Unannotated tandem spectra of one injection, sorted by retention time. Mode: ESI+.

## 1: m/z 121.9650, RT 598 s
strong (>30%): 121.966
weak (<5%): 83.890 98.949 103.958

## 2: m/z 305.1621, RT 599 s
strong (>30%): 305.162
medium (5-30%): 78.973 80.048 91.053 101.068 118.971 212.234 213.244 237.102 247.051 303.143
weak (<5%): 113.060 152.010 170.024 246.999 293.297 303.195

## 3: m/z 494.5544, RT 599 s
strong (>30%): 87.043 90.973 129.071 191.104 211.155 258.072 267.145 270.331 297.825 352.812 361.089 375.204 387.358 390.186 435.235 465.232 489.809 492.812

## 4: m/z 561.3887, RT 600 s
strong (>30%): 195.040 559.380 561.390
medium (5-30%): 90.976 264.266 310.310 353.078 357.209 457.287 459.387 505.125 513.392 515.324 546.520 547.339 558.869 559.521 559.857

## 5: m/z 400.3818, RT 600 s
strong (>30%): 311.292 400.378
medium (5-30%): 77.009 104.008 104.953 163.002 209.039 233.035 284.812 311.236 312.301 353.239 380.961 398.176 398.296 398.330

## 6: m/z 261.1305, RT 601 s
strong (>30%): 261.130
medium (5-30%): 130.864 149.069 172.046 193.048
weak (<5%): 205.119

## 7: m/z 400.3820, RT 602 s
strong (>30%): 311.293 400.377
medium (5-30%): 168.042 312.295 343.210
weak (<5%): 113.060 139.071 162.898 203.009 205.156 265.251 309.351 312.255 312.864 318.965 356.355 363.102 398.253

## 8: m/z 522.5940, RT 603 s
strong (>30%): 522.598
medium (5-30%): 479.323 520.594
weak (<5%): 154.165 200.972 203.186 217.921 253.009 285.286 288.231 326.297 354.984 382.674 480.352 502.002 507.440 518.502 519.307

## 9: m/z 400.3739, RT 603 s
strong (>30%): 311.296 400.378
medium (5-30%): 90.092 95.087 107.090 147.015 155.139 312.295
weak (<5%): 111.111 116.102 162.996 184.127 202.888 223.187 296.298 305.055 310.074 353.230

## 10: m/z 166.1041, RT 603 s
strong (>30%): 124.087
medium (5-30%): 125.070 125.088 126.077 148.086

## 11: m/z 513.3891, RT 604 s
strong (>30%): 161.055 513.391
medium (5-30%): 80.947 145.099 162.057 175.068 215.061 216.908 216.927 231.085 238.223 284.174 399.111 457.341 480.851 510.429 510.594 511.507

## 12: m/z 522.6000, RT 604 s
strong (>30%): 522.596
medium (5-30%): 479.327
weak (<5%): 201.026 226.945 244.081 268.273 270.244 285.288 293.145 311.341 458.932 459.749 480.329 503.308 518.978 520.271 520.557 520.607

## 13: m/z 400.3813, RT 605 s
strong (>30%): 311.293 400.378
medium (5-30%): 123.133 312.301 352.795 382.976
weak (<5%): 123.119 125.108 151.013 198.024 234.034 297.131 311.254 312.139 341.204 353.230 354.247 375.045

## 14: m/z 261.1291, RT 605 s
strong (>30%): 261.131
medium (5-30%): 217.164
weak (<5%): 219.115

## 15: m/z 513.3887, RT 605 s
strong (>30%): 513.388
medium (5-30%): 101.076 147.037 148.042 161.056 168.036 328.319 361.185 492.424 510.586 511.402 511.835
weak (<5%): 80.047 185.050 304.351 432.983 510.409 511.480

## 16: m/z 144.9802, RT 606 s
strong (>30%): 121.966
medium (5-30%): 131.962 144.982

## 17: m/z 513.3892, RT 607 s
strong (>30%): 513.390
medium (5-30%): 147.040
weak (<5%): 165.051 175.148 176.966 191.112 311.178 341.173 347.063 362.917 368.980 411.319 412.332 457.341 497.983 510.499 510.589 511.405

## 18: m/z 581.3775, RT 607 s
strong (>30%): 513.388
medium (5-30%): 169.039 198.220 224.087 257.045 270.238 273.087 300.291 411.324 435.291 514.397 522.599 577.409 579.383 581.376
weak (<5%): 241.123 255.994 458.343

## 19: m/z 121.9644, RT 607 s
strong (>30%): 121.966
weak (<5%): 94.066 118.941

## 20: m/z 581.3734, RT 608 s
strong (>30%): 513.384 514.393
medium (5-30%): 147.040 148.053 200.129 229.141 283.255 389.236 411.341 511.270 513.031 515.398 534.952 537.557 565.555 578.498 578.541 581.375

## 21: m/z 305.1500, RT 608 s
strong (>30%): 80.048 80.946 85.100 91.053 132.944 151.849 164.045 180.073 190.017 212.239 213.244 215.102 303.142 303.234

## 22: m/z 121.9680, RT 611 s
strong (>30%): 121.966
weak (<5%): 82.069 95.060 98.954

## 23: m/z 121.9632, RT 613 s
strong (>30%): 121.967
weak (<5%): 103.953

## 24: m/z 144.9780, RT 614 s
strong (>30%): 121.966
medium (5-30%): 131.962 144.981

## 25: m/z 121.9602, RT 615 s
strong (>30%): 118.719

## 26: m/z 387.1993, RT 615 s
strong (>30%): 385.284 387.201
medium (5-30%): 81.069 82.945 210.180 258.006 273.104 299.147 321.153 341.144 341.194 342.183 361.252 385.142 385.256

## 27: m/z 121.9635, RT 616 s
strong (>30%): 121.966
weak (<5%): 107.060

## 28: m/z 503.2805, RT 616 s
strong (>30%): 503.281
medium (5-30%): 90.977 107.972 133.089 296.975 485.346 499.938 500.268 501.336 501.379
weak (<5%): 202.848 211.061 400.239 413.279 457.277

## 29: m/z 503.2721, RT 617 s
strong (>30%): 162.996 204.122 335.259 399.245 400.241 457.281 500.429 501.343
medium (5-30%): 176.993 293.869 311.298 411.278 437.189 441.316 500.380 501.401

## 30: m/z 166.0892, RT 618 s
strong (>30%): 124.087
medium (5-30%): 81.043 83.062 123.093 125.073 148.088

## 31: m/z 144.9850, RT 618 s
strong (>30%): 121.966 144.982
medium (5-30%): 131.961

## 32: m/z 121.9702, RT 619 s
strong (>30%): 121.966
weak (<5%): 121.092 122.098

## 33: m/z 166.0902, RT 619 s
strong (>30%): 124.087
medium (5-30%): 83.058 124.061 125.071 148.085

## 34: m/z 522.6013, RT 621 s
strong (>30%): 522.597
medium (5-30%): 133.030 161.054 479.328 480.342
weak (<5%): 87.090 124.940 190.897 233.182 241.214 282.290 344.969 430.245 453.954 481.329 503.306 519.306 520.331

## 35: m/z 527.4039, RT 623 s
strong (>30%): 527.404
medium (5-30%): 161.054 524.607 525.288
weak (<5%): 115.074 175.074 190.902 190.968 276.040 320.954 411.328 415.064 466.245 508.539 524.269 524.387 525.360 525.524

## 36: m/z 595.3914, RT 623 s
strong (>30%): 527.403
medium (5-30%): 90.975 161.046 242.282 243.162 295.284 361.195 447.347 491.017 512.991 525.287 528.401 529.411 554.972 583.366 592.343 593.394 593.533

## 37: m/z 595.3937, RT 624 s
strong (>30%): 527.405
medium (5-30%): 133.017 133.084 161.053 311.298 411.319 429.230 429.293 446.435 523.863 526.505 527.348 528.408 531.188 535.241 553.045 593.272 593.376

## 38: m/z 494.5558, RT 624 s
strong (>30%): 82.948 98.986 154.095 158.968 191.019 204.135 242.287 244.043 431.404 450.993 453.358 453.418 472.479 481.315 484.382 489.089 492.330 492.727

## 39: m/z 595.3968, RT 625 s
strong (>30%): 527.401
medium (5-30%): 90.980 102.057 161.055 194.123 296.955 310.309 323.123 329.152 343.024 522.449 528.150 528.412 529.410 537.294 557.001 592.915 595.400

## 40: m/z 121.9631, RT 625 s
strong (>30%): 121.966
weak (<5%): 98.951

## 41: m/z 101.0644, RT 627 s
strong (>30%): 79.712

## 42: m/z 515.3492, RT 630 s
strong (>30%): 515.354
medium (5-30%): 421.191 469.345 512.373 513.354 513.412
weak (<5%): 149.130 283.260 290.801

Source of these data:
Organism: Homo sapiens
Instrument: maXis impact HD
This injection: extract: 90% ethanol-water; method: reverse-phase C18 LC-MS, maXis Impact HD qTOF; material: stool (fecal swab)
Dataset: American Gut Phase 1 - Metabolomics
Tags: human, stool, fecal, metabolome
